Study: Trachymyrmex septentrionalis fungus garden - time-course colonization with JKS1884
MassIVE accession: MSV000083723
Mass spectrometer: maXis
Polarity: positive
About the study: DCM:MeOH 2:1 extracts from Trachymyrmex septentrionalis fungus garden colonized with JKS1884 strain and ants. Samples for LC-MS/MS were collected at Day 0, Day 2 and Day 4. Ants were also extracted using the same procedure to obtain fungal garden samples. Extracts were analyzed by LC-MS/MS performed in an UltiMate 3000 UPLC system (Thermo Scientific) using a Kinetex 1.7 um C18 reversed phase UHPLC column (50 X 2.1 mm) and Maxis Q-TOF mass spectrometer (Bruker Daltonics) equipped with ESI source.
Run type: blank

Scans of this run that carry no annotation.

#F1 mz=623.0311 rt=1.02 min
125.995, 4%
245.937, 4%
269.938, 5%
287.947, 4%
289.944, 8%
290.928, 5%
291.938, 5%
292.922, 3%
309.952, 4%
331.953, 12%
333.951, 3%
351.959, 9%
353.955, 4%
373.965, 4%
393.970, 24%
395.965, 4%
411.980, 4%
413.977, 16%
415.973, 13%
455.986, 22%
457.983, 7%
475.993, 24%
477.988, 40%
478.989, 5%
540.005, 100%
541.007, 10%
558.016, 33%
559.017, 4%
623.032, 90%

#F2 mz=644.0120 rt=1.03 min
248.988, 5%
540.023, 5%
602.031, 23%
603.004, 5%
623.019, 5%
644.013, 100%

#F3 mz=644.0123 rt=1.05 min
173.021, 6%
204.969, 7%
226.154, 5%
264.977, 6%
268.994, 5%
288.978, 5%
309.955, 6%
316.938, 5%
388.930, 7%
455.988, 6%
468.963, 6%
495.751, 7%
501.991, 6%
518.004, 9%
538.006, 5%
541.999, 6%
561.986, 5%
562.028, 8%
582.032, 10%
594.881, 6%
597.949, 5%
602.027, 38%
603.041, 8%
637.965, 5%
644.011, 100%

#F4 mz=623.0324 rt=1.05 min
269.940, 4%
289.943, 7%
291.939, 4%
331.954, 9%
333.950, 4%
351.960, 8%
353.954, 4%
373.964, 4%
393.970, 20%
413.977, 14%
415.973, 13%
455.987, 19%
457.982, 6%
475.993, 21%
477.989, 38%
478.990, 4%
540.006, 96%
541.008, 11%
558.016, 34%
559.022, 4%
623.032, 100%

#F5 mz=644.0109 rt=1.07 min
245.931, 4%
254.921, 4%
311.953, 4%
379.927, 4%
387.232, 4%
455.946, 4%
497.915, 4%
498.985, 4%
519.999, 7%
602.028, 14%
603.032, 6%
639.984, 5%
644.011, 100%

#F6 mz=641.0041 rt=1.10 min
187.993, 7%
358.144, 7%
439.901, 8%
518.007, 12%
523.084, 7%
538.000, 9%
540.008, 12%
582.032, 16%
601.944, 10%
602.018, 100%
603.023, 10%
604.016, 7%
641.010, 9%

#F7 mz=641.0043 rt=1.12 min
189.966, 6%
289.950, 6%
314.955, 7%
329.968, 7%
338.010, 6%
392.863, 7%
393.957, 8%
402.220, 6%
455.987, 13%
514.938, 8%
518.009, 7%
519.018, 7%
538.014, 6%
539.997, 11%
541.023, 6%
541.987, 6%
562.016, 7%
582.014, 19%
601.892, 9%
602.025, 100%
602.524, 7%
603.032, 46%
641.005, 12%

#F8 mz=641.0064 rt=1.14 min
168.007, 4%
247.134, 5%
330.989, 5%
376.874, 6%
456.017, 5%
517.942, 5%
518.008, 4%
538.038, 4%
540.004, 5%
558.891, 5%
560.913, 5%
562.010, 6%
582.023, 11%
602.023, 100%
603.035, 9%
604.030, 4%
641.005, 7%

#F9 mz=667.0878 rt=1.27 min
333.945, 2%
393.978, 3%
455.986, 2%
477.986, 5%
540.004, 10%
602.019, 3%
622.028, 100%
623.029, 16%

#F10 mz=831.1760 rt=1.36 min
207.068, 5%
208.126, 7%
209.060, 5%
209.133, 9%
210.150, 100%
211.138, 8%
211.154, 10%
247.089, 9%
445.921, 5%
461.925, 5%
476.912, 6%
561.906, 5%
594.355, 6%
644.008, 22%
645.000, 6%
653.781, 6%
829.026, 14%

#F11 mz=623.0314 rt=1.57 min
125.995, 3%
269.938, 4%
287.948, 4%
289.944, 7%
290.926, 4%
291.938, 4%
329.960, 4%
331.954, 10%
333.949, 4%
351.960, 8%
353.956, 4%
391.975, 4%
393.970, 23%
395.966, 4%
413.977, 14%
415.972, 14%
455.987, 20%
457.982, 7%
475.994, 24%
477.989, 39%
478.989, 5%
540.005, 100%
541.010, 13%
558.017, 32%
559.017, 4%
623.031, 98%

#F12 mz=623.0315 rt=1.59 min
269.939, 4%
287.949, 4%
289.943, 6%
290.930, 4%
291.939, 4%
329.958, 4%
331.954, 11%
351.960, 8%
353.956, 4%
373.964, 4%
393.970, 22%
395.967, 4%
413.976, 14%
415.973, 12%
455.987, 18%
457.984, 5%
475.994, 22%
477.990, 39%
478.988, 4%
540.006, 98%
541.009, 11%
558.016, 32%
559.019, 4%
623.032, 100%

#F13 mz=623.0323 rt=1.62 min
269.938, 5%
287.947, 5%
289.943, 8%
290.926, 4%
291.936, 4%
329.957, 4%
331.953, 12%
333.950, 4%
351.959, 8%
352.944, 4%
353.954, 5%
373.964, 5%
391.973, 4%
393.969, 23%
395.965, 4%
413.976, 15%
415.972, 13%
455.986, 20%
457.981, 7%
475.993, 23%
477.989, 37%
478.986, 4%
540.005, 100%
541.007, 12%
558.016, 34%
559.019, 3%
623.032, 94%

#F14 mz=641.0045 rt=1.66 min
128.008, 5%
147.005, 5%
168.005, 6%
254.929, 8%
291.005, 4%
292.914, 5%
385.903, 5%
387.104, 4%
396.801, 4%
411.999, 8%
436.921, 5%
495.948, 4%
498.891, 5%
538.019, 6%
539.989, 10%
583.016, 5%
602.027, 100%
603.036, 20%
641.009, 9%

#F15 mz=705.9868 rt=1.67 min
247.937, 4%
299.154, 5%
330.954, 5%
331.947, 4%
420.044, 4%
468.977, 5%
582.014, 11%
602.022, 32%
603.024, 5%
617.981, 5%
622.023, 8%
639.985, 4%
644.007, 100%
645.004, 17%
658.966, 4%
677.981, 4%
685.967, 5%
691.038, 4%
705.981, 65%

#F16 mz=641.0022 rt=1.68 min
175.049, 5%
179.042, 5%
318.988, 4%
320.995, 5%
331.964, 4%
332.942, 4%
400.831, 5%
437.999, 5%
486.209, 5%
490.970, 4%
518.010, 4%
539.998, 7%
544.041, 5%
562.005, 6%
582.020, 6%
602.022, 100%
603.021, 21%
637.981, 6%
641.010, 15%

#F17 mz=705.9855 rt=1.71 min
120.985, 5%
132.994, 7%
162.043, 5%
208.131, 6%
234.083, 6%
261.021, 7%
331.961, 7%
350.968, 7%
397.853, 7%
414.875, 5%
454.774, 5%
472.951, 7%
485.906, 7%
582.010, 12%
602.024, 41%
603.026, 10%
622.028, 14%
644.012, 100%
645.023, 20%
646.016, 7%
685.976, 16%
705.983, 48%

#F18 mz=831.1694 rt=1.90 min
208.130, 10%
209.078, 9%
210.147, 100%
210.974, 5%
211.094, 12%
211.150, 9%
296.997, 5%
356.083, 7%
488.992, 5%
601.063, 6%
602.026, 9%
604.805, 5%
622.021, 15%
644.011, 31%
645.009, 6%
678.021, 5%
695.965, 7%

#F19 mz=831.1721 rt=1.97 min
185.086, 6%
207.019, 6%
208.065, 6%
208.134, 11%
209.089, 8%
210.148, 100%
211.069, 7%
211.150, 16%
212.921, 5%
247.080, 10%
264.938, 7%
299.064, 7%
355.064, 5%
551.263, 6%
643.958, 8%
644.017, 18%
645.019, 5%
735.998, 7%

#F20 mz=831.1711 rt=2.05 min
112.071, 5%
142.965, 6%
206.960, 5%
208.140, 6%
209.116, 7%
210.147, 100%
210.965, 5%
211.092, 11%
211.153, 6%
386.922, 5%
538.033, 5%
575.055, 5%
583.001, 7%
622.026, 7%
624.181, 5%
643.960, 8%
644.009, 10%
713.984, 6%
722.990, 5%

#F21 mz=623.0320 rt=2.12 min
269.938, 4%
287.948, 5%
289.944, 7%
290.928, 4%
291.941, 4%
329.959, 5%
331.954, 12%
333.950, 4%
351.962, 7%
352.947, 4%
353.956, 5%
373.964, 5%
391.975, 4%
393.970, 22%
395.968, 5%
413.977, 15%
415.973, 14%
455.987, 19%
457.984, 7%
475.994, 24%
477.990, 39%
478.989, 5%
540.006, 100%
541.010, 12%
558.017, 35%
559.020, 4%
623.032, 90%

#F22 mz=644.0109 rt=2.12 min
168.006, 7%
221.077, 5%
245.964, 5%
247.939, 6%
250.914, 6%
277.173, 6%
284.041, 5%
335.002, 7%
445.001, 6%
467.987, 6%
510.917, 7%
518.014, 15%
540.021, 9%
541.004, 8%
583.227, 5%
602.023, 62%
603.008, 11%
604.019, 5%
615.979, 6%
624.010, 5%
639.971, 8%
644.014, 100%

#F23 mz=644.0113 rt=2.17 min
185.949, 5%
294.978, 6%
330.995, 6%
333.954, 6%
375.021, 5%
455.992, 6%
519.942, 6%
539.119, 5%
540.011, 5%
562.019, 5%
581.999, 8%
602.022, 40%
603.021, 15%
619.953, 6%
637.979, 6%
639.970, 8%
644.014, 100%

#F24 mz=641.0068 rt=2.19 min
222.042, 6%
238.133, 6%
269.973, 5%
279.896, 5%
284.870, 7%
412.939, 7%
455.988, 11%
508.510, 5%
518.002, 11%
519.994, 6%
542.022, 6%
583.045, 5%
601.952, 7%
602.025, 100%
603.038, 14%
612.781, 5%
613.717, 6%
622.049, 7%
641.008, 28%

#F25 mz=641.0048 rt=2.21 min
219.065, 5%
230.026, 6%
331.218, 4%
339.006, 6%
347.149, 6%
373.954, 7%
430.925, 6%
515.018, 5%
517.999, 7%
602.024, 100%
603.018, 6%
622.071, 5%
641.000, 14%

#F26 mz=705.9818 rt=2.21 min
283.121, 5%
307.010, 6%
368.829, 6%
443.314, 7%
577.068, 7%
582.029, 7%
602.023, 43%
603.023, 9%
622.012, 8%
622.053, 8%
639.002, 8%
644.011, 100%
645.000, 11%
685.970, 8%
705.983, 51%

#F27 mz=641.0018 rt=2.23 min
246.107, 4%
246.923, 5%
265.107, 4%
314.864, 4%
336.961, 4%
394.148, 4%
432.978, 6%
440.103, 6%
449.887, 6%
521.983, 5%
541.999, 8%
562.021, 7%
582.015, 4%
599.546, 4%
601.933, 5%
602.020, 100%
603.011, 8%
632.030, 4%

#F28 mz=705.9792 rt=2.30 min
130.108, 6%
206.052, 6%
264.940, 5%
368.012, 6%
395.964, 6%
426.972, 6%
526.816, 5%
572.187, 6%
582.011, 6%
602.026, 52%
603.026, 17%
622.009, 15%
644.008, 100%
645.015, 10%
678.000, 9%
683.943, 6%
685.974, 11%
698.012, 5%
705.985, 34%

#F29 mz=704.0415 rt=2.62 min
158.945, 5%
337.005, 6%
338.915, 7%
339.123, 6%
359.098, 6%
396.035, 6%
497.948, 6%
508.061, 6%
558.946, 5%
582.024, 6%
602.021, 34%
622.035, 8%
644.004, 100%
645.014, 17%

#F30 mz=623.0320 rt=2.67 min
269.937, 4%
287.947, 4%
289.943, 8%
290.928, 4%
291.939, 4%
329.958, 4%
331.954, 12%
333.950, 5%
351.960, 9%
352.944, 4%
353.955, 5%
373.963, 4%
393.971, 23%
395.968, 4%
413.977, 16%
415.972, 15%
455.987, 22%
457.983, 7%
475.993, 24%
477.990, 40%
478.985, 5%
540.006, 100%
541.009, 12%
558.018, 33%
559.021, 4%
623.033, 94%

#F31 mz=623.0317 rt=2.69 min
125.996, 3%
269.939, 4%
287.949, 5%
289.943, 7%
290.927, 4%
291.939, 4%
309.953, 3%
329.959, 4%
331.954, 11%
333.948, 4%
351.960, 8%
353.955, 5%
373.963, 5%
391.973, 4%
393.970, 24%
395.967, 5%
413.976, 15%
415.971, 14%
455.986, 20%
457.982, 6%
475.993, 24%
477.989, 40%
478.988, 5%
540.006, 100%
541.010, 12%
558.016, 33%
623.033, 91%

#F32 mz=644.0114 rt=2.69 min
129.110, 6%
145.001, 6%
176.045, 5%
279.091, 6%
290.985, 6%
320.997, 6%
340.976, 6%
371.983, 7%
373.955, 7%
393.965, 10%
417.379, 6%
433.997, 6%
437.200, 9%
477.990, 6%
498.939, 8%
500.933, 7%
517.990, 7%
526.868, 6%
538.007, 6%
538.030, 8%
539.987, 5%
542.996, 5%
562.018, 8%
582.012, 13%
602.022, 50%
603.040, 12%
604.017, 9%
617.968, 6%
637.965, 7%
639.971, 17%
640.977, 6%
644.010, 100%

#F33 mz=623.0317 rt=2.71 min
269.937, 4%
287.948, 5%
289.943, 6%
290.927, 5%
291.939, 4%
331.954, 12%
333.950, 3%
351.960, 8%
353.955, 5%
373.965, 4%
393.969, 24%
395.968, 4%
413.976, 14%
415.972, 15%
455.986, 21%
457.982, 6%
475.992, 25%
477.989, 39%
478.990, 5%
540.005, 100%
541.008, 12%
558.016, 33%
559.021, 4%
623.031, 95%

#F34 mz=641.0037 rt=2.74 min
331.954, 6%
390.035, 4%
403.063, 4%
427.992, 4%
430.815, 4%
460.995, 4%
474.012, 5%
502.159, 4%
518.001, 6%
538.013, 5%
540.007, 6%
582.010, 13%
602.020, 100%
603.026, 18%
622.043, 6%
637.987, 5%

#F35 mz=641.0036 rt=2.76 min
123.999, 5%
191.067, 4%
215.066, 4%
268.869, 4%
276.109, 4%
393.038, 4%
393.980, 6%
433.993, 4%
455.318, 4%
456.016, 4%
516.628, 5%
518.004, 7%
537.949, 4%
540.010, 7%
541.549, 5%
542.006, 7%
543.137, 4%
560.136, 4%
562.014, 4%
602.020, 100%
602.972, 4%
603.032, 9%
605.030, 5%
614.869, 4%
617.958, 4%
631.013, 4%
637.973, 4%

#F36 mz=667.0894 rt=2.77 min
274.938, 4%
373.048, 2%
393.959, 3%
427.176, 3%
444.988, 2%
473.952, 3%
476.008, 3%
477.985, 2%
486.113, 2%
540.012, 13%
602.023, 8%
607.469, 2%
622.033, 100%
622.977, 3%
623.025, 19%

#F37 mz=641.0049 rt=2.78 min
204.971, 3%
215.032, 3%
251.129, 3%
304.950, 3%
330.998, 4%
343.150, 4%
387.250, 3%
393.049, 3%
400.027, 3%
407.238, 4%
455.985, 4%
471.117, 4%
477.998, 5%
482.953, 3%
509.176, 4%
514.005, 4%
520.012, 5%
522.001, 3%
540.001, 6%
582.015, 6%
585.063, 4%
602.024, 100%
603.028, 18%
604.007, 3%
617.955, 4%
622.023, 5%
641.009, 15%

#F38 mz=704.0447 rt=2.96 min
219.057, 6%
223.010, 6%
273.915, 5%
301.092, 6%
361.071, 7%
393.965, 9%
398.982, 5%
452.892, 5%
475.039, 6%
475.956, 5%
517.897, 5%
518.009, 7%
552.444, 6%
561.983, 6%
602.022, 26%
603.027, 6%
619.947, 7%
619.992, 5%
644.013, 100%
645.018, 24%
646.026, 14%
669.970, 5%
685.970, 12%

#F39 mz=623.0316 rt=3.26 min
269.938, 4%
287.949, 5%
289.944, 7%
290.928, 4%
291.939, 4%
329.959, 4%
331.954, 13%
333.948, 4%
351.959, 9%
353.955, 5%
373.965, 5%
391.973, 4%
393.970, 23%
395.966, 4%
413.976, 14%
415.971, 14%
455.988, 20%
457.983, 6%
475.993, 21%
477.989, 37%
478.988, 5%
540.006, 100%
541.009, 12%
558.015, 34%
559.019, 4%
623.032, 92%

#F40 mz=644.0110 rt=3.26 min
120.982, 5%
167.019, 4%
208.882, 4%
217.091, 5%
236.966, 5%
267.043, 6%
306.954, 5%
312.006, 6%
368.927, 6%
371.965, 8%
385.150, 6%
388.907, 5%
397.971, 6%
414.991, 5%
426.919, 5%
427.369, 6%
427.911, 5%
476.985, 8%
478.002, 8%
489.263, 5%
501.998, 5%
522.984, 5%
540.017, 11%
557.375, 5%
562.006, 6%
582.017, 5%
602.024, 78%
603.024, 6%
637.973, 5%
639.958, 5%
640.231, 5%
644.013, 100%
